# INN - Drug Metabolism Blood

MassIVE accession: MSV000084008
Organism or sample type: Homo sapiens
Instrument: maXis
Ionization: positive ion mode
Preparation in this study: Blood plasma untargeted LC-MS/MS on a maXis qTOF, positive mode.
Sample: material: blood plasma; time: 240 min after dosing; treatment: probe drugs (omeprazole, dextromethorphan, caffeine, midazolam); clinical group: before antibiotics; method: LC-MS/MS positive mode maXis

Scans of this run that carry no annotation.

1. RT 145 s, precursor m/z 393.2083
mz:393.2094 int:9999
mz:330.0044 int:1020
mz:215.0578 int:771
mz:252.8758 int:696
mz:250.9194 int:647
mz:304.8877 int:622
mz:357.4360 int:597
mz:305.0651 int:572
mz:257.1021 int:398

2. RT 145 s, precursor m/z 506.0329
mz:506.0298 int:9999
mz:488.3202 int:2356
mz:473.2418 int:1726
mz:131.0692 int:1506
mz:197.0152 int:1178
mz:396.4862 int:1178
mz:86.0943 int:1150
mz:492.7932 int:1150
mz:501.5434 int:1041
mz:488.5799 int:1014

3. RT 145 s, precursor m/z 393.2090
mz:393.2072 int:9999
mz:213.0746 int:1380
mz:244.9871 int:1299
mz:270.9566 int:1299
mz:338.6701 int:1160
mz:100.1114 int:994
mz:144.9968 int:801
mz:308.9618 int:801
mz:359.0586 int:773
mz:214.9173 int:746

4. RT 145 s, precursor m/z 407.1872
mz:407.1864 int:9999
mz:349.1794 int:3259
mz:129.1021 int:2383
mz:318.9163 int:1535
mz:331.0254 int:1348
mz:365.0438 int:1348
mz:128.0506 int:1317
mz:227.1800 int:1160
mz:293.9974 int:1128
mz:351.1973 int:1097

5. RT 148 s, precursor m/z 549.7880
mz:549.7900 int:9999
mz:169.0745 int:1627
mz:110.0692 int:1542
mz:324.1418 int:1122
mz:299.1002 int:814
mz:296.1476 int:703
mz:175.1233 int:567
mz:245.0802 int:530
mz:306.1138 int:456
mz:402.9600 int:444

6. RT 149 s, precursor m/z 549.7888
mz:549.7900 int:9999
mz:138.0619 int:1548
mz:110.0696 int:1369
mz:385.1470 int:1369
mz:446.9196 int:1339
mz:444.2717 int:1310
mz:446.1999 int:1250
mz:324.1393 int:1161
mz:316.1264 int:1101
mz:386.8592 int:1071

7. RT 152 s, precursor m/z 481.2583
mz:481.2649 int:9999
mz:199.1743 int:1064
mz:443.7847 int:1015
mz:345.0804 int:965
mz:274.9228 int:842
mz:346.1404 int:842
mz:206.9276 int:792
mz:425.1564 int:693
mz:228.8930 int:668
mz:455.2107 int:668

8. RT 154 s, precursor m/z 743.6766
mz:743.6766 int:9999
mz:579.3049 int:4608
mz:737.6712 int:3936
mz:268.1277 int:3574
mz:578.2983 int:2589
mz:732.3384 int:2487
mz:329.9585 int:2279
mz:136.0782 int:2227
mz:694.8185 int:2227
mz:727.8685 int:2227

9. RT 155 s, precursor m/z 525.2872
mz:525.2871 int:9999
mz:368.9763 int:1191
mz:272.8565 int:1160
mz:195.8180 int:1128
mz:316.8719 int:1128
mz:386.7794 int:972
mz:292.9836 int:815
mz:402.7638 int:784
mz:486.8470 int:752
mz:201.1246 int:690

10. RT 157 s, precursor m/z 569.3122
mz:569.3109 int:9999
mz:503.5188 int:1061
mz:286.0692 int:857
mz:204.1290 int:835
mz:118.9706 int:767
mz:527.0695 int:767
mz:448.8813 int:745
mz:416.8167 int:700
mz:506.0801 int:700
mz:382.8548 int:677

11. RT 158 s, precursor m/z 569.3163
mz:569.3165 int:9999
mz:541.2303 int:1069
mz:362.1496 int:942
mz:371.0312 int:916
mz:389.9129 int:916
mz:493.9160 int:814
mz:550.8447 int:788
mz:417.9031 int:763
mz:350.8868 int:738
mz:302.9057 int:712

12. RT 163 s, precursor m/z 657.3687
mz:657.3619 int:9999
mz:510.0548 int:1231
mz:382.1935 int:1201
mz:498.8403 int:1051
mz:414.8489 int:1021
mz:539.6255 int:1021
mz:573.7410 int:961
mz:267.8137 int:931
mz:560.9727 int:931
mz:598.5311 int:931

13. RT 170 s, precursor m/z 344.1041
mz:344.1076 int:9999
mz:198.0578 int:1720
mz:287.1900 int:1179
mz:151.0963 int:884
mz:281.9863 int:884
mz:195.9475 int:835
mz:254.1009 int:835
mz:342.0893 int:786
mz:156.0992 int:737
mz:278.0965 int:737

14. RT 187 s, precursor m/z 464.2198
mz:464.2154 int:9999
mz:297.1251 int:2951
mz:288.1653 int:2846
mz:271.2240 int:2048
mz:126.0217 int:1459
mz:162.0916 int:1423
mz:298.1337 int:1423
mz:232.0967 int:1319
mz:308.1135 int:1284
mz:178.1150 int:1250

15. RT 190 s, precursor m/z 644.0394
mz:385.2366 int:9999
mz:431.3123 int:6584
mz:442.7998 int:5242
mz:472.3036 int:4391
mz:426.9515 int:4269
mz:396.8783 int:3903
mz:450.9572 int:3903
mz:584.8288 int:3416
mz:496.9496 int:3292
mz:448.2560 int:3170

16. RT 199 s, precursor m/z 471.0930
mz:164.9192 int:9999
mz:142.9387 int:2031
mz:200.8941 int:1380
mz:166.9219 int:1120
mz:393.2340 int:1094
mz:165.9153 int:1016
mz:445.1280 int:989
mz:141.0879 int:886
mz:413.1298 int:886
mz:468.8416 int:886

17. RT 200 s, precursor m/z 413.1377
mz:142.9385 int:9999
mz:298.0303 int:1081
mz:353.1602 int:1056
mz:291.1218 int:958
mz:276.9060 int:909
mz:411.3028 int:810
mz:410.9644 int:737
mz:133.1215 int:663
mz:318.9713 int:663
mz:80.9472 int:639

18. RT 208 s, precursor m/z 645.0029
mz:413.3105 int:9999
mz:299.7953 int:4287
mz:431.3242 int:4073
mz:253.0948 int:3214
mz:516.9941 int:3214
mz:144.9886 int:3072
mz:414.3061 int:3072
mz:274.8152 int:2644
mz:473.8287 int:2500
mz:426.7374 int:2357

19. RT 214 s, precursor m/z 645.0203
mz:645.0144 int:9999
mz:247.1085 int:6553
mz:288.9863 int:6378
mz:331.9426 int:6378
mz:544.9719 int:6035
mz:325.0008 int:5689
mz:513.2095 int:5689
mz:410.1665 int:5517
mz:533.4531 int:5346
mz:416.8800 int:5171

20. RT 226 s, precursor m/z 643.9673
mz:643.9606 int:9999
mz:618.9659 int:5821
mz:254.9763 int:5571
mz:579.2261 int:4682
mz:437.3640 int:4432
mz:640.9779 int:4305
mz:408.8527 int:4178
mz:556.8591 int:4178
mz:379.1153 int:3923
mz:482.9208 int:3923

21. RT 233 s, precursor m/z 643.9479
mz:552.9220 int:9999
mz:99.9899 int:9756
mz:286.8896 int:9514
mz:350.8611 int:8781
mz:420.9120 int:8295
mz:285.8358 int:8053
mz:373.2329 int:7805
mz:478.7377 int:7805
mz:542.8101 int:7320
mz:160.0213 int:7072

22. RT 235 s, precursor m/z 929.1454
mz:308.1227 int:9999
mz:644.0108 int:9496
mz:645.0150 int:5693
mz:349.1556 int:1636
mz:326.1290 int:1572
mz:860.4579 int:1446
mz:168.1057 int:1289
mz:794.5077 int:1289
mz:361.0741 int:1226
mz:208.9879 int:1195

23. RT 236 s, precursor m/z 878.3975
mz:308.1254 int:9999
mz:309.1263 int:1614
mz:593.2607 int:1251
mz:326.1397 int:770
mz:310.1334 int:589
mz:594.2676 int:447
mz:813.2403 int:249
mz:157.9969 int:226
mz:666.6932 int:215

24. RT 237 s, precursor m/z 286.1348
mz:201.0546 int:9999
mz:202.0564 int:1203
mz:172.0452 int:882
mz:181.0044 int:641
mz:198.9064 int:641
mz:84.0794 int:601
mz:135.0391 int:561
mz:150.0870 int:521
mz:215.1030 int:521
mz:159.0434 int:501

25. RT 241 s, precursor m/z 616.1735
mz:540.0057 int:9999
mz:554.7419 int:9564
mz:572.0607 int:7245
mz:613.0549 int:6811
mz:577.1674 int:6523
mz:301.0800 int:5654
mz:573.1857 int:5361
mz:269.9927 int:5219
mz:393.9711 int:5073
mz:496.9738 int:5073

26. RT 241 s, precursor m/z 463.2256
mz:287.2002 int:9999
mz:191.1060 int:6908
mz:205.1219 int:4709
mz:245.1559 int:2138
mz:288.2012 int:1749
mz:165.0883 int:1188
mz:285.1847 int:1080
mz:266.8136 int:1058
mz:181.9092 int:1037
mz:192.1093 int:1037

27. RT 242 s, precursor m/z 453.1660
mz:453.1647 int:9999
mz:365.2029 int:933
mz:288.9253 int:906
mz:393.1580 int:906
mz:116.0670 int:826
mz:380.2196 int:773
mz:393.0007 int:693
mz:330.0860 int:666
mz:385.2372 int:666
mz:158.9040 int:586

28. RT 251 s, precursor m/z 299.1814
mz:299.1809 int:9999
mz:253.1759 int:1423
mz:287.0896 int:350
mz:272.9533 int:252

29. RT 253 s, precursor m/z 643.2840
mz:643.2891 int:9999
mz:203.0533 int:2178
mz:437.1253 int:1980
mz:283.0137 int:1881
mz:532.8077 int:1832
mz:178.9016 int:1782
mz:265.0053 int:1534
mz:386.7946 int:1485
mz:640.9681 int:1435
mz:482.2503 int:1387

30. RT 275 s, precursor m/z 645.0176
mz:645.0248 int:9999
mz:226.1219 int:8065
mz:523.1966 int:7901
mz:242.1257 int:6934
mz:601.8494 int:6131
mz:589.0295 int:5000
mz:445.9205 int:4838
mz:589.1451 int:4516
mz:270.0589 int:4355
mz:445.7929 int:4355

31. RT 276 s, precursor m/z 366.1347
mz:219.1696 int:9999
mz:282.9978 int:9457
mz:322.1443 int:9457
mz:329.2111 int:9457
mz:220.1820 int:9186
mz:306.1480 int:9186
mz:308.2213 int:8915
mz:239.0536 int:6483
mz:330.2109 int:5945

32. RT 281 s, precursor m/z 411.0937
mz:411.0921 int:9999
mz:320.1508 int:975
mz:167.0512 int:958
mz:364.8408 int:706
mz:83.0216 int:622
mz:372.1823 int:605
mz:277.2198 int:571
mz:393.1897 int:571
mz:119.0853 int:538
mz:161.1336 int:538

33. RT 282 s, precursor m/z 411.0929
mz:411.0960 int:9999
mz:231.0686 int:985
mz:321.2794 int:856
mz:195.9766 int:814
mz:303.2637 int:728
mz:283.1119 int:707
mz:209.1540 int:685
mz:241.9625 int:685
mz:225.0729 int:664
mz:216.1463 int:643

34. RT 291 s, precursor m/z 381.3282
mz:381.3294 int:9999
mz:343.2227 int:2846
mz:345.2388 int:1979
mz:219.1736 int:1084
mz:379.3116 int:1030
mz:300.9785 int:1003
mz:379.2478 int:1003
mz:80.9495 int:975
mz:321.2497 int:948
mz:129.0471 int:894

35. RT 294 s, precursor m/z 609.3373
mz:609.3425 int:9999
mz:153.1739 int:1567
mz:549.3410 int:1367
mz:413.9608 int:1025
mz:328.2638 int:969
mz:449.2324 int:912
mz:260.9440 int:883
mz:264.8354 int:854
mz:336.9405 int:854
mz:575.4016 int:854

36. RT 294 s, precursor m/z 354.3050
mz:331.3032 int:9999
mz:313.2841 int:4072
mz:332.3012 int:2798
mz:147.0839 int:1772
mz:131.0863 int:1385
mz:113.0759 int:1274
mz:83.0885 int:997
mz:101.0388 int:997
mz:123.1155 int:886
mz:150.0987 int:886

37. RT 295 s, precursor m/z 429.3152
mz:429.3168 int:9999
mz:383.8683 int:1300
mz:205.1562 int:1166
mz:211.1321 int:1166
mz:154.8501 int:1133
mz:129.0739 int:1100
mz:427.2693 int:1067
mz:371.1862 int:1033
mz:424.8802 int:1033
mz:267.0945 int:1000

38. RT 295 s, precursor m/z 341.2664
mz:341.2670 int:9999
mz:315.0943 int:635
mz:204.9482 int:584
mz:227.1794 int:507

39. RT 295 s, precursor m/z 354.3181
mz:331.2999 int:9999
mz:354.3224 int:4760
mz:295.2789 int:2993
mz:97.0223 int:2109
mz:135.0854 int:1666
mz:153.0947 int:1632
mz:313.2917 int:1496
mz:333.2977 int:1462
mz:131.0935 int:1428
mz:332.2998 int:1293

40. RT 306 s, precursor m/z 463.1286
mz:223.0621 int:9999
mz:281.0510 int:3186
mz:299.0588 int:2536
mz:297.0775 int:2124
mz:207.0348 int:1918
mz:245.1493 int:1918
mz:225.0377 int:1651
mz:280.2335 int:1651
mz:279.2290 int:1622
mz:301.0656 int:1622

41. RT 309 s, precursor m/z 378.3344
mz:378.3363 int:9999
mz:85.0997 int:4467
mz:220.1646 int:3935
mz:150.1367 int:3510
mz:180.8951 int:3086
mz:370.9397 int:2978
mz:226.9759 int:2873
mz:286.0969 int:2021
mz:320.0543 int:1701

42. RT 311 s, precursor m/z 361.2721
mz:361.2740 int:9999
mz:359.3598 int:1344
mz:151.0956 int:1311
mz:245.1150 int:918
mz:255.2249 int:853
mz:274.2947 int:853
mz:277.2688 int:853
mz:236.0180 int:688
mz:308.8964 int:688
mz:311.1044 int:688

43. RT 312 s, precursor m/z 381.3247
mz:381.3271 int:9999
mz:365.2963 int:1276
mz:207.2117 int:867
mz:337.1523 int:867
mz:364.3553 int:867
mz:359.3324 int:816
mz:234.8570 int:714
mz:358.8743 int:714
mz:363.3260 int:688
mz:270.0576 int:663

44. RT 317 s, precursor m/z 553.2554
mz:553.2568 int:9999
mz:550.6312 int:5375
mz:551.6307 int:2798
mz:419.1804 int:1662
mz:398.2629 int:1357
mz:305.1866 int:1329
mz:353.2701 int:1329
mz:551.3685 int:1191
mz:312.3005 int:1108
mz:230.9785 int:1080

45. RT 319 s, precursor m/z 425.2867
mz:425.2862 int:9999
mz:407.2887 int:1362
mz:387.3292 int:951
mz:195.0733 int:925
mz:329.2626 int:900
mz:203.1768 int:848
mz:376.1605 int:797
mz:188.9784 int:771
mz:177.0873 int:745
mz:407.8176 int:720

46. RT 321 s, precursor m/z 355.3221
mz:331.2993 int:9999
mz:313.2900 int:3994
mz:131.0879 int:3757
mz:349.3160 int:3423
mz:332.3009 int:3020
mz:295.2879 int:2651
mz:127.0951 int:2450
mz:77.0031 int:1677
mz:114.0846 int:1577
mz:147.0837 int:1410

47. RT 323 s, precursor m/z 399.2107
mz:399.2124 int:9999
mz:379.0055 int:1220
mz:197.0758 int:1101
mz:311.2984 int:1042
mz:381.3080 int:1012
mz:383.3442 int:893
mz:206.9942 int:863
mz:344.2251 int:863
mz:367.9862 int:863
mz:388.2268 int:863

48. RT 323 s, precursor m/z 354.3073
mz:331.3032 int:9999
mz:313.2949 int:5009
mz:117.0708 int:1822
mz:77.0049 int:1627
mz:99.0593 int:1627
mz:295.2815 int:1561
mz:101.0428 int:1474
mz:147.0804 int:1410
mz:85.0481 int:1367
mz:332.3050 int:1279

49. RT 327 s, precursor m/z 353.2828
mz:331.3004 int:9999
mz:99.0639 int:3493
mz:113.0793 int:3254
mz:313.2876 int:2776
mz:332.3001 int:2059
mz:129.0736 int:1462
mz:145.1111 int:1313
mz:226.9508 int:1313
mz:349.3107 int:1313
mz:313.1763 int:1284

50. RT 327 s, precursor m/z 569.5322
mz:569.5328 int:9999
mz:551.5179 int:548
mz:566.5808 int:423
mz:317.2462 int:377
mz:552.5250 int:355
mz:282.2798 int:275
mz:535.3406 int:258
mz:311.3044 int:199
mz:454.9036 int:165
mz:515.4810 int:142

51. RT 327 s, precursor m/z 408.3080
mz:250.1761 int:9999
mz:81.0190 int:8041
mz:251.1777 int:3105
mz:221.1768 int:3078
mz:266.1703 int:1680
mz:138.0514 int:1476
mz:362.3119 int:1476
mz:150.0909 int:1399
mz:80.9472 int:1374
mz:206.1492 int:1323

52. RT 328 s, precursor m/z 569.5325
mz:569.5354 int:9999
mz:549.4562 int:844
mz:552.5224 int:773
mz:311.3165 int:675
mz:566.5778 int:661
mz:283.2851 int:619
mz:313.1647 int:619
mz:553.5255 int:619
mz:551.5276 int:605
mz:552.5657 int:605

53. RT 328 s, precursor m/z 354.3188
mz:331.3050 int:9999
mz:117.0739 int:2697
mz:147.0852 int:2303
mz:77.0059 int:2219
mz:313.2898 int:1966
mz:99.0626 int:1770
mz:332.3069 int:1629
mz:312.2928 int:1208
mz:115.0548 int:1124
mz:139.0742 int:1095

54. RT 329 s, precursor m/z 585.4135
mz:361.2325 int:9999
mz:585.4048 int:9960
mz:280.8922 int:2052
mz:362.2432 int:1828
mz:300.1380 int:1493
mz:583.2833 int:1455
mz:380.7884 int:1380
mz:552.3230 int:1380
mz:168.8186 int:1268
mz:291.2040 int:1268

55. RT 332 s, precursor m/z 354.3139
mz:331.3036 int:9999
mz:313.2928 int:3266
mz:77.0061 int:1387
mz:354.3133 int:1343
mz:100.0645 int:1006
mz:132.0876 int:984
mz:103.0578 int:962
mz:312.2982 int:962
mz:314.9698 int:917
mz:332.3034 int:895

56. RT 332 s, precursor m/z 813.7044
mz:184.0706 int:9999
mz:185.0775 int:1355
mz:506.9268 int:628
mz:186.0755 int:612
mz:198.9592 int:595
mz:235.9736 int:562
mz:436.3159 int:512
mz:499.3758 int:512
mz:748.0903 int:496
mz:811.5753 int:496

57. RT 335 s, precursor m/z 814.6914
mz:184.0732 int:9999
mz:185.0758 int:1046
mz:814.6847 int:788
mz:590.5345 int:745
mz:446.2209 int:716
mz:608.4348 int:673
mz:588.5683 int:587
mz:698.7432 int:559
mz:394.1613 int:530
mz:509.1538 int:530

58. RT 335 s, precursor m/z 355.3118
mz:331.3026 int:9999
mz:313.2917 int:3476
mz:315.2960 int:1766
mz:113.0775 int:1617
mz:332.3001 int:1487
mz:349.3147 int:1245
mz:95.0865 int:892
mz:295.2767 int:892
mz:129.0731 int:799
mz:331.9189 int:743

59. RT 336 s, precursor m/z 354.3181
mz:331.3007 int:9999
mz:354.3205 int:3545
mz:332.3079 int:2932
mz:313.2933 int:2690
mz:147.0824 int:2057
mz:95.0160 int:2013
mz:77.0037 int:1969
mz:117.0702 int:1728
mz:113.0782 int:1378
mz:349.3127 int:1269

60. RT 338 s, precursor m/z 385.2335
mz:203.9126 int:9999
mz:383.2521 int:8000
mz:258.8281 int:7555
mz:147.0368 int:7332
mz:359.0406 int:6887
mz:321.3072 int:5997
mz:209.1991 int:5556
mz:338.3417 int:5333
mz:339.3408 int:5111
mz:383.3219 int:4888

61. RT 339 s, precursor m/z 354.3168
mz:331.3012 int:9999
mz:313.2906 int:2241
mz:332.3082 int:1741
mz:314.2900 int:1222
mz:77.0051 int:1185
mz:95.0166 int:1055
mz:113.0766 int:815
mz:129.0729 int:796
mz:321.2805 int:796
mz:349.3127 int:722

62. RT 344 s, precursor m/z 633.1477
mz:633.1519 int:9999
mz:373.0966 int:644
mz:357.0673 int:536
mz:355.0675 int:434
mz:372.1010 int:405
mz:285.0077 int:347
mz:617.0008 int:304
mz:269.9992 int:289
mz:225.0675 int:268
mz:629.4550 int:268

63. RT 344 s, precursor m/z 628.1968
mz:355.0726 int:9999
mz:371.1038 int:7944
mz:356.0674 int:4514
mz:223.0633 int:3444
mz:372.1001 int:3149
mz:373.0980 int:2336
mz:445.1187 int:2103
mz:357.0655 int:2004
mz:299.0611 int:1894
mz:225.0448 int:1415

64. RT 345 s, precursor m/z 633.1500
mz:633.1522 int:9999
mz:373.0958 int:542
mz:357.0658 int:505
mz:372.1027 int:428
mz:225.0582 int:242
mz:355.0736 int:234
mz:224.0640 int:232
mz:371.1013 int:201
mz:447.1173 int:188
mz:223.0661 int:182

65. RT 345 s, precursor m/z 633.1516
mz:633.1488 int:9999
mz:357.0643 int:591
mz:225.0628 int:513
mz:372.1020 int:478
mz:374.1035 int:341
mz:227.0411 int:333
mz:371.1081 int:302
mz:373.1038 int:298
mz:375.0932 int:274
mz:431.0790 int:274

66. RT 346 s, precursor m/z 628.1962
mz:355.0679 int:9999
mz:371.1008 int:6586
mz:223.0627 int:3630
mz:331.0999 int:3396
mz:356.0699 int:3110
mz:357.0707 int:2588
mz:445.1146 int:2386
mz:299.0613 int:1647
mz:446.1252 int:1546
mz:359.0275 int:1378

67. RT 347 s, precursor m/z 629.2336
mz:331.1021 int:9999
mz:629.2347 int:4870
mz:343.1006 int:2907
mz:332.1069 int:1501
mz:371.1021 int:1255
mz:344.1034 int:713
mz:225.0413 int:528
mz:333.1046 int:494
mz:355.0655 int:439
mz:194.1344 int:357

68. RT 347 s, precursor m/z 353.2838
mz:353.2839 int:9999
mz:331.3083 int:1826
mz:313.2870 int:1776
mz:351.2479 int:855
mz:349.3019 int:822
mz:143.0895 int:707
mz:291.1688 int:641
mz:99.0634 int:625
mz:109.0465 int:608
mz:182.8777 int:559

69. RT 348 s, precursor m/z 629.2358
mz:331.1017 int:9999
mz:629.2340 int:6127
mz:343.1023 int:2376
mz:332.1093 int:1931
mz:344.1004 int:1113
mz:333.1068 int:818
mz:171.0158 int:652
mz:373.1028 int:501
mz:371.0923 int:429
mz:357.0662 int:405

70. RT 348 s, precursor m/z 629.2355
mz:331.1019 int:9999
mz:332.1067 int:4753
mz:629.2329 int:4445
mz:343.1024 int:4292
mz:344.1103 int:1925
mz:357.0771 int:937
mz:359.0302 int:886
mz:445.1221 int:886
mz:371.0983 int:784
mz:407.2128 int:784

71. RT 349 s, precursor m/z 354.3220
mz:331.2997 int:9999
mz:313.2910 int:3073
mz:147.0826 int:2192
mz:354.3233 int:2138
mz:295.2810 int:1765
mz:332.3020 int:1765
mz:314.2967 int:1003
mz:127.0955 int:869
mz:129.0689 int:829
mz:233.1955 int:682

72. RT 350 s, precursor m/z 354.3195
mz:331.3017 int:9999
mz:313.2891 int:3305
mz:354.3180 int:3264
mz:117.0729 int:2218
mz:131.0873 int:2051
mz:295.2809 int:1841
mz:332.3049 int:1799
mz:314.2876 int:1360
mz:147.0839 int:1276
mz:77.0061 int:1255

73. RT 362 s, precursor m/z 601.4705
mz:601.4697 int:9999
mz:598.8757 int:1404
mz:463.3723 int:1257
mz:535.6561 int:1228
mz:158.9682 int:1169
mz:347.1472 int:1169
mz:256.8200 int:1111
mz:327.2131 int:965
mz:599.4780 int:936
mz:323.9370 int:877

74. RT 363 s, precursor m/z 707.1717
mz:707.1700 int:9999
mz:355.0668 int:393
mz:357.0677 int:306
mz:445.1279 int:251
mz:248.1443 int:240
mz:356.0669 int:240
mz:374.1167 int:235
mz:147.0712 int:229
mz:162.9081 int:229
mz:431.0912 int:208

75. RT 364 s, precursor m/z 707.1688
mz:707.1702 int:9999
mz:373.0959 int:520
mz:431.0858 int:400
mz:357.0728 int:304
mz:223.0635 int:223
mz:371.1076 int:206
mz:372.0999 int:194
mz:429.0889 int:191
mz:281.0447 int:189
mz:286.9984 int:189

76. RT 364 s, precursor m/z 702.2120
mz:371.0997 int:9999
mz:355.0685 int:7631
mz:299.0612 int:4167
mz:429.0927 int:3972
mz:223.0634 int:3154
mz:372.0984 int:3005
mz:297.0825 int:2856
mz:445.1184 int:2768
mz:281.0506 int:2634
mz:359.0217 int:2411

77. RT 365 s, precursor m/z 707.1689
mz:707.1711 int:9999
mz:355.0675 int:247
mz:356.0679 int:234
mz:373.0955 int:211
mz:447.1250 int:185
mz:374.0966 int:163
mz:299.0600 int:162
mz:432.0942 int:130
mz:371.0855 int:117
mz:223.0632 int:114

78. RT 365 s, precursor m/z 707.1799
mz:707.1716 int:9999
mz:705.5188 int:600
mz:505.1116 int:542
mz:298.0779 int:513
mz:373.0924 int:474
mz:281.0501 int:426
mz:526.7734 int:406
mz:644.0177 int:387
mz:446.1126 int:377
mz:542.3932 int:368

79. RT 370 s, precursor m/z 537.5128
mz:282.2765 int:9999
mz:299.3046 int:5395
mz:281.2939 int:3857
mz:283.2826 int:1659
mz:300.3087 int:997
mz:311.3104 int:335
mz:499.3795 int:296
mz:489.8081 int:280

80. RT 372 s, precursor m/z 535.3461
mz:282.2775 int:9999
mz:299.3047 int:5361
mz:281.2985 int:2340
mz:283.2794 int:1202
mz:300.3056 int:498
mz:532.3906 int:427
mz:453.8124 int:420
mz:216.9276 int:413
mz:499.3732 int:391
mz:408.7995 int:306

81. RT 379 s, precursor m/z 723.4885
mz:685.4336 int:9999
mz:686.4417 int:3601
mz:663.4517 int:2114
mz:687.4421 int:1139
mz:551.3273 int:1014
mz:664.4536 int:994
mz:495.2698 int:511
mz:327.1388 int:425
mz:607.3915 int:415
mz:206.8962 int:386

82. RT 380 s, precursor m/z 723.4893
mz:685.4377 int:9999
mz:686.4407 int:4436
mz:663.4550 int:2568
mz:664.4550 int:1648
mz:495.2608 int:1318
mz:608.3940 int:975
mz:551.3337 int:845
mz:687.4374 int:549
mz:552.3236 int:433
mz:607.3969 int:405

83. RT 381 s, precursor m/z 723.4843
mz:685.4364 int:9999
mz:686.4354 int:4357
mz:663.4517 int:2876
mz:607.3926 int:1743
mz:495.2657 int:1632
mz:664.4523 int:1299
mz:551.3323 int:889
mz:608.3962 int:677
mz:496.2744 int:644
mz:687.4498 int:533

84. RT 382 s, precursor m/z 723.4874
mz:685.4351 int:9999
mz:663.4537 int:3896
mz:686.4393 int:3283
mz:607.3931 int:1914
mz:664.4653 int:1473
mz:551.3266 int:1089
mz:552.3320 int:811
mz:495.2640 int:656
mz:687.4454 int:627
mz:383.1414 int:525

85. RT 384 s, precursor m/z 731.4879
mz:687.4459 int:9999
mz:686.4416 int:4260
mz:167.9202 int:1412
mz:688.4422 int:1389
mz:632.0090 int:926
mz:663.4854 int:926
mz:136.0484 int:856
mz:138.9034 int:856
mz:377.1566 int:856
mz:499.2593 int:833

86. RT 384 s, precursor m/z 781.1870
mz:781.1877 int:9999
mz:371.1037 int:720
mz:355.0703 int:509
mz:372.1033 int:489
mz:373.0932 int:437
mz:357.0657 int:346
mz:445.1175 int:282
mz:446.1187 int:278
mz:298.0860 int:254
mz:356.0708 int:254

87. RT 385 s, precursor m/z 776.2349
mz:371.1014 int:9999
mz:355.0721 int:8988
mz:299.0619 int:7983
mz:223.0601 int:4885
mz:356.0649 int:3235
mz:282.0545 int:3049
mz:445.1202 int:3005
mz:224.0681 int:2912
mz:281.0490 int:2798
mz:372.1073 int:2798

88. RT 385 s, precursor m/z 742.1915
mz:299.0623 int:9999
mz:503.1051 int:5200
mz:429.0801 int:4328
mz:685.4348 int:4128
mz:359.0284 int:3523
mz:415.0298 int:3488
mz:355.0723 int:3354
mz:300.0636 int:2717
mz:239.0944 int:2617
mz:505.0982 int:2483

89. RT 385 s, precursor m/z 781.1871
mz:781.1876 int:9999
mz:372.1036 int:686
mz:371.1004 int:647
mz:356.0662 int:406
mz:373.0917 int:279
mz:297.0786 int:242
mz:361.0283 int:219
mz:447.1135 int:207
mz:429.0885 int:201
mz:431.0877 int:191

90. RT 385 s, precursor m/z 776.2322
mz:355.0692 int:9999
mz:371.1010 int:9330
mz:445.1187 int:6357
mz:299.0622 int:4851
mz:429.0871 int:3869
mz:356.0709 int:3000
mz:285.0086 int:2531
mz:282.0513 int:2446
mz:281.0497 int:2361
mz:430.0853 int:2304

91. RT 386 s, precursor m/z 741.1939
mz:299.0598 int:9999
mz:359.0274 int:6518
mz:503.1022 int:6332
mz:281.0491 int:5986
mz:429.0872 int:5141
mz:360.0257 int:4294
mz:301.0561 int:4231
mz:685.4460 int:3635
mz:504.1106 int:3574
mz:239.0949 int:3418

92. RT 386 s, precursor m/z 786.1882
mz:783.1874 int:9999
mz:782.1906 int:8739
mz:784.1879 int:6327
mz:786.1938 int:1286
mz:664.4500 int:710
mz:607.3981 int:701
mz:783.6305 int:612
mz:784.0970 int:586
mz:612.0627 int:444
mz:184.0770 int:373

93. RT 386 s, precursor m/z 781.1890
mz:781.1894 int:9999
mz:355.0689 int:895
mz:356.0720 int:623
mz:371.1021 int:619
mz:372.1011 int:560
mz:223.0625 int:428
mz:431.0944 int:337
mz:299.0625 int:324
mz:445.1228 int:303
mz:432.0864 int:254

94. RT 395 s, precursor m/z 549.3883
mz:549.3817 int:9999
mz:547.4811 int:6142
mz:272.0745 int:4172
mz:318.9107 int:3938
mz:353.2636 int:3857
mz:119.0913 int:3623
mz:547.3948 int:3542
mz:162.0451 int:3149
mz:226.1063 int:3149
mz:435.2672 int:3149

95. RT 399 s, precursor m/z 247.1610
mz:124.0862 int:9999
mz:148.0872 int:1354
mz:200.9853 int:788
mz:83.0529 int:491
mz:205.9234 int:476
mz:206.1406 int:476
mz:181.9794 int:431
mz:80.9469 int:417
mz:190.9004 int:387
mz:207.1383 int:372

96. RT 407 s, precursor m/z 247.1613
mz:124.0862 int:9999
mz:206.1433 int:2470
mz:125.0906 int:1615
mz:163.9642 int:1472
mz:133.9787 int:879
mz:189.1075 int:831
mz:204.9838 int:831
mz:240.8752 int:713
mz:131.9372 int:665
mz:165.1176 int:665

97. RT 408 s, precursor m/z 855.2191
mz:855.2104 int:9999
mz:374.0929 int:2629
mz:266.9946 int:1869
mz:437.1884 int:1869
mz:301.0545 int:1592
mz:356.0648 int:1522
mz:200.8558 int:1454
mz:355.0619 int:1384
mz:371.1112 int:1211
mz:414.9724 int:1211

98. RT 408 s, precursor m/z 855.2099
mz:855.2056 int:9999
mz:372.1027 int:975
mz:356.0655 int:864
mz:431.0865 int:704
mz:510.2357 int:603
mz:373.1013 int:553
mz:445.1189 int:543
mz:357.0672 int:522
mz:223.0611 int:513
mz:447.1194 int:472

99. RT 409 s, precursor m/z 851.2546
mz:355.0692 int:9999
mz:371.0986 int:9159
mz:281.0506 int:4040
mz:429.0874 int:3474
mz:372.0993 int:2561
mz:299.0558 int:1921
mz:445.1172 int:1551
mz:224.0635 int:1452
mz:359.0301 int:1452
mz:446.1154 int:1428

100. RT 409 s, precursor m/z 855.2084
mz:855.2058 int:9999
mz:371.1023 int:771
mz:357.0719 int:620
mz:372.1001 int:610
mz:355.0677 int:558
mz:223.0654 int:525
mz:356.0701 int:506
mz:447.1177 int:497
mz:281.0511 int:482
mz:446.1134 int:374

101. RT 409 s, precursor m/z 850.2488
mz:371.1012 int:9999
mz:355.0667 int:7660
mz:372.1017 int:5107
mz:285.0099 int:4492
mz:266.9982 int:4062
mz:281.0516 int:3755
mz:445.1121 int:3569
mz:356.0689 int:3200
mz:446.1205 int:3169
mz:373.0964 int:2676

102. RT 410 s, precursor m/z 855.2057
mz:855.2096 int:9999
mz:355.0671 int:1177
mz:356.0696 int:1177
mz:445.1235 int:1125
mz:357.0609 int:991
mz:299.0603 int:746
mz:371.1039 int:669
mz:430.0832 int:553
mz:374.0968 int:379
mz:446.1158 int:379

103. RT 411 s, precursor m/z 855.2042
mz:855.2074 int:9999
mz:355.0715 int:1339
mz:357.0638 int:1244
mz:224.0626 int:1102
mz:701.7285 int:850
mz:372.1102 int:787
mz:504.1049 int:771
mz:371.0982 int:740
mz:445.1394 int:740
mz:266.9989 int:693

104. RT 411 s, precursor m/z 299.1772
mz:253.1712 int:9999
mz:184.8864 int:6937
mz:147.9148 int:6733
mz:295.8885 int:6528
mz:262.0893 int:5915
mz:257.1172 int:5306
mz:142.9017 int:5102
mz:196.9341 int:5102
mz:216.9238 int:4897
mz:231.9084 int:4693

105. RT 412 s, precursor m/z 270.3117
mz:270.3144 int:9999
mz:80.9448 int:1691
mz:152.9650 int:956
mz:135.0005 int:931
mz:90.9777 int:833
mz:254.2429 int:833
mz:194.0839 int:784
mz:186.2270 int:637

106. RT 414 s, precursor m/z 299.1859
mz:299.1824 int:9999
mz:126.0633 int:992
mz:133.9810 int:783
mz:177.0150 int:783
mz:297.1327 int:679
mz:283.2585 int:548
mz:137.0997 int:522
mz:253.0464 int:522

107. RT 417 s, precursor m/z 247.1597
mz:124.0864 int:9999
mz:129.9406 int:1300
mz:165.1126 int:1227
mz:148.0883 int:1011
mz:80.9490 int:993
mz:125.0831 int:884
mz:189.1196 int:884
mz:247.1629 int:884
mz:129.9912 int:704
mz:240.8696 int:596

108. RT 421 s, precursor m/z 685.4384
mz:685.4348 int:9999
mz:311.0103 int:1329
mz:505.2685 int:1272
mz:512.9764 int:1041
mz:599.8826 int:1041
mz:462.8741 int:1011
mz:180.9811 int:983
mz:225.0319 int:983
mz:227.0473 int:983
mz:401.0211 int:983

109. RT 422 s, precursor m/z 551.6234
mz:549.6218 int:9999
mz:509.9610 int:8146
mz:254.8262 int:7590
mz:288.8324 int:7590
mz:175.0044 int:7222
mz:216.9277 int:6848
mz:358.3369 int:6848
mz:313.2701 int:6479
mz:85.0678 int:6293
mz:190.9696 int:6293

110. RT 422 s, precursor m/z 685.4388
mz:685.4346 int:9999
mz:681.5467 int:1234
mz:82.9410 int:932
mz:534.6355 int:932
mz:249.1561 int:907
mz:419.3134 int:907
mz:463.0104 int:881
mz:598.2827 int:881
mz:599.3137 int:881
mz:683.3422 int:881

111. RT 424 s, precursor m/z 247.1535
mz:124.0858 int:9999
mz:165.1124 int:1461
mz:80.9499 int:987
mz:125.0900 int:758
mz:129.9830 int:528
mz:181.9729 int:433
mz:206.1248 int:298

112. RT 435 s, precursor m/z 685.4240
mz:685.4294 int:9999
mz:683.4526 int:1455
mz:216.9255 int:1348
mz:683.3472 int:1213
mz:96.9252 int:1186
mz:311.0535 int:1159
mz:357.0806 int:1051
mz:107.9659 int:1024
mz:332.8627 int:997
mz:455.7661 int:997

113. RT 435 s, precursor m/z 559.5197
mz:559.5135 int:9999
mz:254.8290 int:1610
mz:80.9512 int:1562
mz:126.0539 int:1369
mz:557.3257 int:1226
mz:184.1091 int:1058
mz:557.4380 int:1058
mz:366.8421 int:961
mz:235.1340 int:914
mz:422.2107 int:914

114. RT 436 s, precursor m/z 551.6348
mz:551.6318 int:9999
mz:298.3438 int:1653
mz:422.9745 int:1109
mz:119.9553 int:808
mz:268.2609 int:770
mz:539.3323 int:752
mz:80.9484 int:695
mz:107.9661 int:657
mz:187.9902 int:657
mz:220.1442 int:657

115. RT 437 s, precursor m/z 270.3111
mz:270.3119 int:9999
mz:186.2138 int:909
mz:254.2487 int:493
mz:148.0835 int:474
mz:213.1078 int:454
mz:254.2126 int:322

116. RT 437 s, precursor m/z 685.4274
mz:499.0421 int:9999
mz:683.4212 int:8195
mz:192.9453 int:7997
mz:255.0582 int:7997
mz:497.1219 int:7798
mz:683.4847 int:7600
mz:555.4266 int:7395
mz:628.1254 int:7395
mz:266.8451 int:6999
mz:193.9969 int:6800

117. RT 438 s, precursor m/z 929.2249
mz:929.2261 int:9999
mz:357.0616 int:2754
mz:445.1160 int:1736
mz:446.1160 int:1157
mz:447.1135 int:1019
mz:895.9135 int:1019
mz:226.9517 int:787
mz:895.2186 int:787
mz:926.2048 int:787
mz:324.8715 int:764

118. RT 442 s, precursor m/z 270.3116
mz:270.3138 int:9999
mz:186.2225 int:1293
mz:80.9475 int:899
mz:158.9806 int:749
mz:82.9456 int:393

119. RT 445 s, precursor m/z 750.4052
mz:709.3878 int:9999
mz:710.3926 int:5346
mz:711.3776 int:3122
mz:712.3767 int:3091
mz:216.9148 int:2558
mz:190.9684 int:1827
mz:693.3415 int:1295
mz:247.0347 int:1196
mz:488.8730 int:1163
mz:258.8122 int:1130

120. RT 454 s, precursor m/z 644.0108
mz:644.0095 int:9999
mz:248.8981 int:1068
mz:214.9164 int:854
mz:584.8381 int:854
mz:602.0585 int:812
mz:604.6644 int:769
mz:422.1555 int:726
mz:597.8138 int:726
mz:624.7292 int:662
mz:86.0970 int:641
